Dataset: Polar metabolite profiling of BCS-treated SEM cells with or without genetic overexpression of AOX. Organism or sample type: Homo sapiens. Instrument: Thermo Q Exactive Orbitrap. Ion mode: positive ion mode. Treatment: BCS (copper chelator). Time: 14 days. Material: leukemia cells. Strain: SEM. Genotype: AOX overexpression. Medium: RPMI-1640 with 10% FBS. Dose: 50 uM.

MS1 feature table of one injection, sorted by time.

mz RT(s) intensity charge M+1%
414.848 1064 3.5e4 - -
434.332 1070 4.6e4 - -
328.010 1070 3.6e4 - -
371.099 1073 1.2e5 - -
112.112 1073 1.0e5 - -
250.891 1073 9.3e4 - -
115.123 1074 1.1e5 - -
292.907 1074 6.2e4 - -
72.757 1076 1.0e5 - -
290.883 1076 9.1e4 - -
80.084 1076 7.2e4 - -
128.962 1077 2.6e5 - -
435.852 1077 2.3e5 - -
484.841 1077 9.7e4 - -
452.319 1077 8.8e4 - -
477.844 1079 3.3e5 - -
128.966 1079 2.8e5 - -
422.883 1079 2.8e5 - -
128.943 1079 2.7e5 - -
128.938 1079 2.5e5 - -
213.145 1079 2.3e5 - -
169.979 1079 2.2e5 - -
168.953 1079 2.1e5 - -
656.827 1079 2.1e5 - -
438.830 1079 1.9e5 - -
943.679 1079 1.8e5 - -
497.854 1079 1.6e5 - -
294.872 1079 1.6e5 - -
441.295 1079 1.1e5 - -
128.946 1080 5.6e5 - -
571.846 1080 3.5e5 - -
877.738 1080 3.4e5 - -
815.741 1080 3.4e5 - -
297.920 1080 2.8e5 - -
929.754 1080 2.7e5 - -
398.838 1080 2.6e5 - -
173.078 1080 2.5e5 - -
553.312 1080 2.4e5 - -
594.830 1080 2.3e5 - -
834.280 1080 2.1e5 - -
635.316 1080 1.9e5 2 82
991.251 1080 1.8e5 - -
239.088 1080 1.8e5 - -
226.904 1080 1.8e5 - -
854.284 1080 1.8e5 - -
659.271 1080 1.6e5 - -
261.130 1080 1.5e5 - -
801.807 1080 1.5e5 - -
275.032 1080 1.4e5 - -
624.324 1080 1.4e5 - -
70.315 1080 1.3e5 - -
104.008 1080 1.2e5 - -
358.879 1080 1.1e5 - -
253.931 1080 9.8e4 - -
79.646 1080 9.6e4 - -
358.916 1082 5.5e5 - -
824.759 1082 4.3e5 - -
332.867 1082 3.3e5 - -
907.771 1082 2.9e5 - -
527.885 1082 2.7e5 1 53
638.791 1082 2.1e5 - -
572.848 1082 2.1e5 - -
504.803 1082 1.7e5 - -
235.010 1082 1.6e5 - -
209.972 1082 1.6e5 - -
814.269 1082 1.5e5 - -
697.314 1082 1.4e5 - -
205.085 1082 1.3e5 - -
887.760 1082 1.2e5 - -
82.089 1082 1.1e5 - -
813.768 1083 5.5e5 - -
976.659 1083 5.2e5 - -
539.846 1083 4.6e5 - -
292.875 1083 4.5e5 - -
899.722 1083 4.5e5 - -
970.739 1083 4.3e5 - -
972.712 1083 4.1e5 - -
316.919 1083 4.1e5 - -
888.732 1083 3.9e5 - -
908.740 1083 3.8e5 - -
783.769 1083 3.0e5 1 45
823.289 1083 2.8e5 - -
248.930 1083 2.5e5 - -
70.753 1083 2.5e5 - -
765.731 1083 2.5e5 - -
784.728 1083 2.5e5 - -
921.705 1083 2.3e5 - -
753.737 1083 2.0e5 - -
772.276 1083 1.9e5 - -
466.853 1083 1.8e5 - -
215.124 1083 1.7e5 - -
302.903 1083 1.7e5 - -
266.943 1083 1.6e5 - -
142.966 1083 1.5e5 - -
424.878 1083 1.5e5 - -
657.298 1083 1.5e5 - -
949.258 1083 1.5e5 - -
80.085 1083 1.5e5 - -
149.117 1083 1.2e5 - -
70.315 1083 1.2e5 - -
